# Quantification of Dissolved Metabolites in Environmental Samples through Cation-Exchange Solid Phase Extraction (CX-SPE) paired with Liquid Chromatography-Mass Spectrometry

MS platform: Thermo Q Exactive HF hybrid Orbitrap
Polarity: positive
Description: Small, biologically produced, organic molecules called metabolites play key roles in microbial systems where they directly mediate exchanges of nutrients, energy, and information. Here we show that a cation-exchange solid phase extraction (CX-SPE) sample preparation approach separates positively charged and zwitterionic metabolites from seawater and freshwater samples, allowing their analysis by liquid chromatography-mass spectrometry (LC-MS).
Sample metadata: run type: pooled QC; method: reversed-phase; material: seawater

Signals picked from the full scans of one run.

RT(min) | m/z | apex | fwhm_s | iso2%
10.36 | 156.991 | 1.4e5 | 9 | -
10.36 | 312.253 | 1.2e5 | 3 | -
10.36 | 94.546 | 1.2e5 | 18 | -
10.36 | 361.235 | 4.9e4 | 3 | -
10.37 | 356.280 | 2.1e5 | 2 | -
10.37 | 293.175 | 1.3e5 | 3 | -
10.37 | 126.006 | 7.1e4 | 34 | -
10.37 | 444.332 | 4.4e4 | 3 | -
10.37 | 400.306 | 4.9e4 | 3 | -
10.38 | 470.197 | 9.8e4 | 6 | -
10.39 | 275.201 | 6.8e4 | 14 | -
10.39 | 442.202 | 8.5e4 | 4 | -
10.40 | 211.984 | 5.5e4 | 385 | -
10.40 | 251.201 | 4.6e4 | 3 | -
10.40 | 271.227 | 3.0e5 | 5 | -
10.40 | 430.244 | 9.9e4 | 6 | -
10.41 | 103.032 | 2.3e5 | 353 | -
10.41 | 536.244 | 7.8e4 | 6 | -
10.43 | 111.021 | 4.4e5 | 4 | -
10.43 | 219.174 | 1.9e5 | 4 | -
10.44 | 294.207 | 5.5e4 | 3 | -
10.45 | 249.185 | 2.7e5 | 3 | -
10.45 | 376.212 | 6.6e4 | 3 | -
10.45 | 362.306 | 5.8e4 | 8 | -
10.46 | 293.211 | 1.4e5 | 4 | -
10.46 | 300.290 | 6.4e4 | 3 | -
10.46 | 380.078 | 1.0e5 | 4 | -
10.47 | 502.242 | 2.1e5 | 4 | -
10.47 | 188.563 | 2.8e5 | 9 | -
10.48 | 111.521 | 4.5e4 | 10 | -
10.48 | 564.239 | 5.5e4 | 6 | -
10.49 | 461.215 | 6.9e4 | 4 | -
10.51 | 197.020 | 4.5e4 | 39 | -
10.51 | 102.092 | 2.3e5 | 14 | -
10.52 | 548.244 | 4.8e4 | 11 | -
10.52 | 347.212 | 1.2e5 | 3 | -
10.52 | 327.253 | 1.1e5 | 5 | -
10.52 | 111.522 | 5.8e4 | 8 | -
10.53 | 402.250 | 8.7e4 | 12 | -
10.53 | 437.175 | 5.6e4 | 7 | -
10.53 | 438.083 | 6.5e4 | 5 | -
10.53 | 500.207 | 4.7e4 | 6 | -
10.53 | 198.092 | 4.7e4 | 3 | -
10.54 | 556.443 | 5.0e4 | 4 | -
10.55 | 512.416 | 1.7e5 | 4 | -
10.55 | 327.078 | 4.2e5 | 3 | -
10.55 | 468.390 | 3.7e5 | 3 | -
10.55 | 372.136 | 1.1e5 | 3 | -
10.55 | 407.337 | 5.5e4 | 3 | -
10.55 | 222.483 | 4.8e4 | 4 | -
10.56 | 312.269 | 5.8e4 | 33 | -
10.57 | 437.215 | 1.3e5 | 4 | -
10.57 | 460.291 | 4.6e4 | 3 | -
10.57 | 336.311 | 1.7e5 | 4 | -
10.57 | 429.319 | 7.7e4 | 3 | -
10.57 | 151.097 | 5.0e4 | 5 | -
10.58 | 311.164 | 1.1e5 | 3 | -
10.58 | 380.337 | 3.5e5 | 4 | -
10.58 | 195.123 | 4.6e4 | 7 | -
10.59 | 188.563 | 2.6e5 | 3 | -
10.59 | 363.311 | 8.9e4 | 3 | -
10.59 | 281.248 | 5.1e4 | 5 | -
10.59 | 293.211 | 1.3e5 | 6 | -
10.60 | 269.190 | 1.2e5 | 4 | -
10.60 | 188.563 | 2.6e5 | 2 | -
10.61 | 288.232 | 1.7e5 | 4 | -
10.61 | 269.248 | 6.1e4 | 4 | -
10.62 | 156.991 | 1.5e5 | 22 | -
10.63 | 388.244 | 6.3e4 | 3 | -
10.63 | 188.563 | 2.6e5 | 3 | -
10.63 | 102.092 | 2.5e5 | 24 | -
10.64 | 233.194 | 3.3e5 | 3 | -
10.64 | 94.546 | 1.1e5 | 9 | -
10.64 | 388.212 | 3.3e5 | 7 | -
10.64 | 105.034 | 1.1e5 | 7 | -
10.65 | 453.257 | 9.0e4 | 3 | -
10.65 | 343.154 | 4.1e5 | 7 | -
10.66 | 279.159 | 4.0e5 | 7 | -
10.66 | 486.192 | 7.3e4 | 7 | -
10.66 | 232.081 | 4.8e4 | 7 | -
10.67 | 324.217 | 1.1e5 | 6 | -
10.68 | 111.521 | 4.5e4 | 7 | -
10.68 | 360.181 | 3.4e5 | 7 | -
10.68 | 502.349 | 6.0e4 | 4 | -
10.68 | 600.469 | 5.7e4 | 4 | -
10.68 | 644.495 | 4.7e4 | 3 | -
10.69 | 188.564 | 2.4e5 | 3 | -
10.69 | 556.442 | 7.3e4 | 3 | -
10.69 | 219.607 | 5.9e4 | 4 | -
10.70 | 277.180 | 1.1e5 | 3 | -
10.70 | 480.335 | 9.5e4 | 4 | -
10.70 | 140.015 | 8.1e4 | 331 | -
10.70 | 183.989 | 6.6e4 | 8 | -
10.70 | 301.141 | 1.2e5 | 6 | -
10.70 | 458.322 | 8.5e4 | 6 | -
10.70 | 280.163 | 6.9e4 | 5 | -
10.70 | 810.558 | 5.0e4 | 6 | -
10.71 | 512.416 | 9.1e4 | 4 | -
10.71 | 436.309 | 6.3e4 | 6 | -
10.71 | 205.086 | 5.8e4 | 5 | -
